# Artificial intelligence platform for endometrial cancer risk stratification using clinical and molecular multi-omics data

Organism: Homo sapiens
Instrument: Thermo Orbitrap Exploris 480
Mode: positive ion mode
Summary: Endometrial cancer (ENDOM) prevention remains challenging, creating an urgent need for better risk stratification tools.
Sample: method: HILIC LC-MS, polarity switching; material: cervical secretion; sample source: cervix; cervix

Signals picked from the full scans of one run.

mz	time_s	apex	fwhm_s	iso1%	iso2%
371.326	174	3.4e5	3	-	-
702.567	174	3.2e5	9	-	-
805.419	174	2.6e5	5	-	-
666.465	175	6.7e5	9	69	-
641.778	175	6.6e5	5	-	-
232.116	175	5.3e5	9	-	-
541.213	176	9.4e5	7	-	-
631.367	176	8.0e5	8	-	-
196.064	176	6.6e5	9	-	-
624.912	176	3.6e5	9	-	-
429.321	176	3.6e5	8	-	-
181.010	176	1.9e6	9	-	-
250.105	176	8.8e5	7	-	-
260.147	176	4.8e5	10	-	-
676.547	176	4.3e5	12	-	-
990.181	176	3.6e5	7	-	-
647.341	176	3.1e5	7	-	-
828.514	177	1.3e6	13	-	-
125.071	177	4.8e5	89	-	-
739.174	177	4.4e5	3	106	-
709.459	177	3.1e5	5	-	-
137.037	177	3.0e5	9	-	-
697.524	177	2.9e5	13	-	-
682.457	177	2.6e5	5	-	-
74.060	177	2.5e5	37	-	-
119.035	178	7.6e5	10	-	-
268.123	178	6.8e5	11	-	-
588.883	178	4.9e5	3	-	-
522.341	178	4.7e5	7	-	-
468.304	178	3.1e5	5	-	-
335.277	178	3.1e5	9	-	-
209.173	178	3.0e5	20	-	-
86.071	178	3.0e6	9	-	-
423.275	178	1.5e6	11	41	-
675.543	178	1.1e6	13	-	-
414.761	178	1.0e6	7	48	-
656.452	178	5.2e5	7	121	-
690.428	178	3.1e5	12	-	-
849.445	178	2.6e5	8	-	-
525.325	178	2.5e5	5	-	-
212.958	178	2.5e5	8	-	-
227.125	179	3.1e6	9	10	-
152.022	179	2.0e6	10	-	-
680.471	179	1.1e6	7	106	-
804.609	179	5.9e5	7	39	-
643.420	179	5.6e5	7	-	-
547.337	179	4.8e5	16	-	-
363.160	179	4.4e5	10	-	-
591.363	179	4.0e5	16	-	-
803.598	179	3.8e5	13	-	-
178.072	179	3.6e5	9	-	-
370.295	179	3.1e5	14	-	-
97.076	179	2.8e5	35	-	-
542.197	179	2.7e5	11	-	-
358.295	179	2.6e5	15	-	-
188.201	180	2.6e6	7	-	-
186.222	180	2.4e6	8	-	-
304.173	180	1.0e6	11	-	-
139.050	180	9.6e5	12	-	-
346.018	180	5.1e5	19	-	-
279.094	180	3.7e5	56	-	-
249.107	180	3.7e5	4	-	-
569.350	180	3.5e5	23	-	-
88.076	180	3.1e5	21	-	-
121.040	180	1.6e6	8	-	-
664.429	180	1.5e6	10	73	-
137.059	180	7.5e5	10	-	-
572.334	180	5.0e5	3	-	-
457.339	180	4.7e5	7	-	-
603.335	180	4.2e5	8	-	-
818.590	180	4.1e5	5	-	-
402.358	180	2.5e5	6	-	-
114.057	181	4.6e5	7	-	-
266.089	181	4.3e5	11	-	-
671.796	181	4.3e5	5	-	-
772.395	181	3.2e5	8	-	-
798.562	181	2.8e5	5	-	-
754.184	181	2.5e5	3	-	-
550.350	182	5.8e5	3	-	-
399.358	182	4.0e5	8	-	-
975.682	182	3.2e5	10	-	-
508.376	182	2.7e5	13	-	-
233.096	182	2.4e5	5	-	-
776.580	182	1.1e6	7	41	-
695.147	182	9.3e5	5	109	-
296.295	182	7.1e5	5	-	-
361.992	182	4.6e5	23	-	-
665.432	182	4.3e5	7	-	-
353.187	182	3.8e5	7	-	-
771.390	182	3.7e5	9	-	-
554.287	182	3.1e5	5	-	-
520.376	182	2.9e5	11	-	-
239.106	182	2.8e5	10	-	-
257.304	182	2.6e5	9	-	-
283.203	182	2.6e5	11	-	-
774.566	183	7.1e5	9	-	-
671.128	183	4.6e5	6	120	-
534.200	183	3.7e5	9	101	-
204.087	183	2.4e5	22	-	-
240.233	184	6.5e5	4	-	-
552.269	184	5.6e5	5	-	-
548.335	184	5.2e5	4	-	-
389.269	184	4.5e5	4	-	-
343.296	184	4.5e5	5	-	-
436.309	184	3.5e5	5	-	-
893.471	184	2.9e5	9	-	-
530.287	184	1.3e6	5	24	-
710.157	184	7.2e5	7	-	-
685.803	184	4.0e5	7	95	-
437.149	184	3.4e5	5	-	-
447.766	184	3.3e5	8	-	-
687.947	184	2.5e5	4	-	-
428.262	184	2.4e5	7	-	-
445.288	185	1.9e6	14	48	-
370.089	185	1.2e6	13	17	-
508.304	185	1.1e6	4	29	-
686.442	185	1.0e6	10	-	-
367.284	185	8.6e5	4	-	-
872.542	185	7.5e5	12	53	-
411.231	185	3.7e5	6	-	-
613.377	185	3.0e5	20	-	-
490.318	185	2.7e5	6	-	-
455.753	185	2.6e5	9	-	-
114.062	186	1.2e6	3	-	-
120.081	186	6.0e5	20	-	-
621.194	186	4.9e5	10	-	-
463.640	186	3.4e5	10	-	-
709.823	186	6.2e5	7	31	-
352.165	186	4.2e5	5	-	-
635.388	186	3.7e5	19	-	-
238.094	186	2.7e5	11	-	-
688.919	186	2.5e5	5	-	-
279.171	187	1.8e6	14	15	-
249.113	187	1.7e6	9	14	-
686.945	187	8.6e5	9	46	-
605.220	187	8.3e5	14	-	-
365.268	187	7.7e5	4	-	-
108.056	187	6.9e5	47	-	-
268.264	187	6.6e5	6	30	-
371.327	187	4.7e5	6	-	-
155.154	187	4.7e5	7	-	-
494.360	187	2.7e5	14	-	-
408.278	187	2.4e5	5	-	-
428.374	188	2.6e6	4	26	-
436.775	188	9.4e5	11	44	-
506.288	188	8.3e5	4	-	-
288.290	188	6.6e5	7	23	-
710.492	188	4.2e5	7	-	-
496.358	188	4.1e5	5	-	-
528.270	188	3.9e5	5	-	-
700.480	188	3.0e5	7	94	-
344.254	188	2.9e5	10	-	-
426.358	188	1.8e6	3	27	-
724.494	188	4.5e5	6	135	-
351.105	188	4.1e5	8	-	-
162.058	188	3.9e5	7	-	-
452.369	188	2.4e5	5	-	-
357.239	189	2.7e5	10	-	-
606.224	189	2.4e5	9	-	-
631.366	190	8.9e5	6	33	-
379.221	190	3.3e5	7	-	-
600.365	190	3.2e5	8	-	-
461.266	190	2.7e5	23	-	-
190.050	190	9.8e5	8	-	-
458.788	190	8.1e5	13	54	-
208.039	190	4.9e5	7	-	-
916.569	190	4.4e5	20	-	-
469.779	190	4.0e5	7	-	-
361.074	190	3.4e5	31	-	-
647.340	190	3.1e5	10	-	-
492.345	190	2.8e5	17	-	-
429.321	190	2.6e5	7	-	-
467.301	191	2.3e6	18	16	-
424.342	191	9.9e5	3	31	-
572.334	191	8.8e5	6	36	-
291.049	191	7.4e5	8	-	-
478.315	191	6.1e5	9	-	-
302.175	191	4.5e5	9	-	-
739.509	191	4.2e5	7	73	-
434.254	191	2.9e5	12	-	-
297.127	191	2.5e5	9	-	-
100.039	191	2.4e5	27	-	-
174.185	192	9.7e5	8	-	-
127.073	192	9.0e5	9	-	-
348.199	192	4.1e5	11	-	-
468.326	192	3.3e5	5	-	-
477.766	192	2.8e5	13	-	-
490.331	192	2.6e5	7	-	-
279.084	192	2.5e5	10	-	-
510.293	192	2.4e5	10	-	-
708.456	192	1.2e6	9	70	-
326.217	192	8.7e5	12	20	-
317.189	192	4.6e5	5	-	-
360.347	192	3.6e5	7	-	-
481.348	192	3.1e5	10	-	-
149.019	192	2.9e5	8	-	-
218.943	192	2.7e5	19	-	-
324.059	192	2.7e5	7	-	-
715.489	192	2.7e5	5	-	-
550.351	193	1.0e6	6	34	-
467.803	193	9.9e5	10	-	-
275.076	193	6.5e5	9	-	-
113.046	193	5.8e5	25	-	-
203.015	193	4.7e5	5	-	-
478.650	193	3.9e5	9	-	-
739.173	193	3.7e5	5	-	-
244.227	193	3.5e5	11	-	-
558.319	193	3.1e5	5	-	-
248.186	193	3.0e5	9	-	-
218.989	193	2.6e5	7	-	-
240.232	194	1.4e6	6	17	-
225.160	194	1.0e6	11	-	-
343.296	194	9.9e5	5	20	-
554.288	194	7.2e5	5	-	-
398.327	194	6.3e5	4	-	-
322.062	194	3.7e5	7	-	-
456.405	194	3.2e5	5	-	-
657.403	194	3.0e5	21	79	-
266.159	194	2.8e5	7	-	-
365.278	194	2.7e5	3	-	-
576.269	194	2.6e5	5	-	-
548.335	194	1.0e6	5	32	-
370.244	194	6.0e5	19	-	-
603.335	194	4.7e5	8	-	-
574.252	194	3.7e5	5	-	-
313.212	194	3.2e5	14	-	-
376.085	194	2.9e5	27	-	-
413.268	194	2.8e5	6	-	-
570.317	194	2.7e5	5	-	-
556.303	194	2.7e5	5	-	-
504.285	194	2.7e5	3	-	-
628.603	194	2.7e5	4	-	-
156.077	194	2.7e5	12	-	-
176.038	194	2.4e5	8	-	-
730.164	194	2.4e5	4	-	-
552.269	195	1.3e6	6	31	-
568.243	195	5.3e5	6	-	-
454.389	195	3.9e5	5	-	-
524.335	195	3.1e5	5	-	-
532.302	195	2.9e5	5	-	-
381.252	195	2.4e5	5	-	-
530.287	196	3.0e6	6	26	-
508.303	196	2.0e6	5	28	-
265.155	196	1.6e6	9	-	-
378.334	196	1.3e6	7	25	-
492.991	196	8.8e5	7	77	-
389.269	196	8.6e5	6	34	-
480.801	196	6.5e5	7	63	-
590.225	196	3.0e5	4	-	-
391.284	196	2.8e5	5	-	-
448.342	196	2.8e5	4	-	-
630.051	196	2.4e5	8	-	-
367.284	196	1.9e6	5	26	-
227.007	196	7.4e5	6	-	-
546.259	196	3.4e5	5	-	-
572.370	196	2.8e5	10	-	-
126.022	196	2.5e5	8	-	-
506.288	197	1.7e6	5	25	-
730.468	197	1.2e6	9	75	-
372.311	197	1.1e6	3	27	-
328.212	197	9.3e5	27	-	-
528.270	197	9.1e5	5	29	-
336.290	197	6.6e5	21	-	-
499.779	197	4.4e5	10	-	-
701.429	197	3.7e5	13	-	-
452.374	197	3.7e5	3	-	-
486.295	197	3.3e5	10	-	-
644.392	197	2.8e5	9	97	-
550.252	197	2.8e5	5	-	-
768.859	197	2.8e5	5	-	-
300.947	197	2.7e5	23	-	-
360.090	197	2.7e5	33	-	-
450.357	197	2.4e5	5	-	-
489.314	198	2.4e6	16	50	-
365.268	198	1.2e6	5	24	-
731.607	198	5.2e5	5	40	-
729.592	198	5.2e5	4	-	-
242.982	198	4.6e5	7	-	-
491.792	198	3.6e5	12	-	-
679.414	198	3.6e5	12	-	-
490.316	198	3.6e5	9	-	-
740.934	198	2.5e5	7	71	-
414.358	199	4.6e5	5	-	-
498.236	199	2.4e5	7	-	-
245.186	200	2.9e6	11	13	-
741.530	200	2.3e6	4	46	23
424.342	200	2.1e6	5	29	-
752.482	200	1.3e6	8	73	-
78.176	200	8.2e5	3	-	-
666.484	200	6.6e5	3	-	-
122.081	200	6.3e5	35	-	-
128.143	200	6.0e5	15	-	-
284.973	200	5.4e5	24	-	-
318.181	200	3.8e5	17	-	-
78.287	200	3.6e5	3	-	-
960.595	200	3.6e5	13	47	-
290.208	200	3.1e5	9	-	-
402.348	200	3.1e5	5	-	-
128.071	200	2.9e5	12	-	-
341.267	200	2.6e5	35	-	-
332.316	200	1.6e6	7	21	-
723.541	200	1.3e6	3	-	-
86.060	200	8.3e5	29	-	-
507.666	200	8.0e5	9	85	-
308.243	200	4.1e5	13	-	-
739.515	200	3.7e5	3	-	-
159.076	200	3.4e5	28	-	-
659.068	200	3.3e5	9	-	-
762.946	200	2.9e5	12	124	-
365.134	201	4.2e5	9	-	-
385.379	201	3.6e5	4	-	-
476.254	201	3.2e5	7	-	-
482.262	201	2.5e5	11	-	-
155.054	202	1.4e6	8	-	-
689.559	202	6.4e5	4	47	-
673.744	202	3.3e5	7	-	-
701.932	202	2.9e5	7	-	-
150.128	202	2.8e5	9	-	-
487.279	202	2.7e5	6	-	-
520.509	202	2.7e6	5	38	-
511.328	202	2.6e6	11	56	-
844.614	202	2.4e6	5	52	16
675.544	202	2.1e6	3	38	-
862.625	202	2.1e6	4	42	-
398.327	202	1.6e6	6	24	-
774.495	202	1.6e6	7	83	-
900.581	202	1.4e6	5	53	-
833.651	202	9.3e5	5	60	-
809.652	202	7.9e5	5	51	-
697.525	202	7.4e5	4	33	-
521.792	202	6.4e5	10	-	-
386.326	202	4.8e5	6	-	-
723.441	202	4.6e5	9	-	-
523.010	202	4.3e5	9	-	-
269.150	202	3.9e5	13	-	-
502.499	202	3.5e5	3	-	-
323.138	202	3.5e5	5	-	-
513.805	202	3.4e5	11	-	-
835.666	203	1.7e6	6	56	25
994.716	203	1.3e6	7	70	27
169.134	203	1.3e6	128	-	-
522.676	203	1.1e6	5	-	-
706.590	203	1.0e6	12	32	-
785.653	203	8.1e5	5	49	-
787.668	203	7.8e5	8	54	-
502.814	203	6.5e5	7	53	-
851.639	203	6.3e5	7	59	-
1010.690	203	6.0e5	10	50	-
520.376	203	5.8e5	3	-	-
590.454	203	5.8e5	7	-	-
414.270	203	5.2e5	20	-	-
396.311	203	4.8e5	5	-	-
849.625	203	4.3e5	5	-	-
185.963	203	4.0e5	7	-	-
799.669	203	3.8e5	5	-	-
1004.621	203	3.8e5	9	47	-
784.960	203	3.7e5	9	85	-
270.018	203	3.7e5	7	-	-
318.300	203	3.5e5	5	-	-
88.051	203	3.2e5	40	-	-
783.637	203	2.8e5	3	-	-
345.134	203	2.5e5	5	-	-
248.036	204	3.0e6	7	10	10
630.618	204	1.4e6	7	53	19
925.521	204	1.1e6	5	-	-
954.724	204	9.7e5	7	52	32
931.527	204	9.4e5	5	-	-
123.055	204	7.6e5	37	-	-
628.603	204	7.0e5	6	49	-
992.701	204	6.2e5	7	69	-
136.940	204	5.2e5	21	-	-
394.295	204	4.1e5	6	-	-
757.621	204	3.7e5	4	-	-
952.708	204	3.6e5	7	71	-
313.137	204	3.6e5	10	-	-
743.544	204	3.2e5	3	-	-
563.330	204	2.7e5	10	-	-
807.636	204	2.7e5	5	51	-
1008.674	204	2.6e5	3	-	-
562.423	204	2.6e5	9	-	-
760.639	204	2.5e5	3	-	-
927.528	204	2.5e5	5	-	-
972.733	204	9.1e5	7	50	-
141.999	204	8.7e5	7	-	-
182.048	204	7.6e5	7	-	-
254.044	204	7.2e5	6	-	-
291.155	204	5.6e5	8	-	-
224.126	204	5.4e5	8	-	-
259.202	204	5.2e5	13	-	-
184.133	204	5.0e5	7	-	-
970.719	204	4.2e5	9	67	-
728.571	204	3.6e5	9	-	-
688.419	204	3.2e5	5	-	-
948.506	204	3.0e5	5	-	-
115.050	204	2.5e5	31	-	-
521.111	204	2.4e5	26	-	-
372.311	205	2.8e6	5	20	-
358.295	205	1.1e6	6	23	-
370.295	205	9.8e5	7	-	-
126.066	205	5.3e5	9	-	-
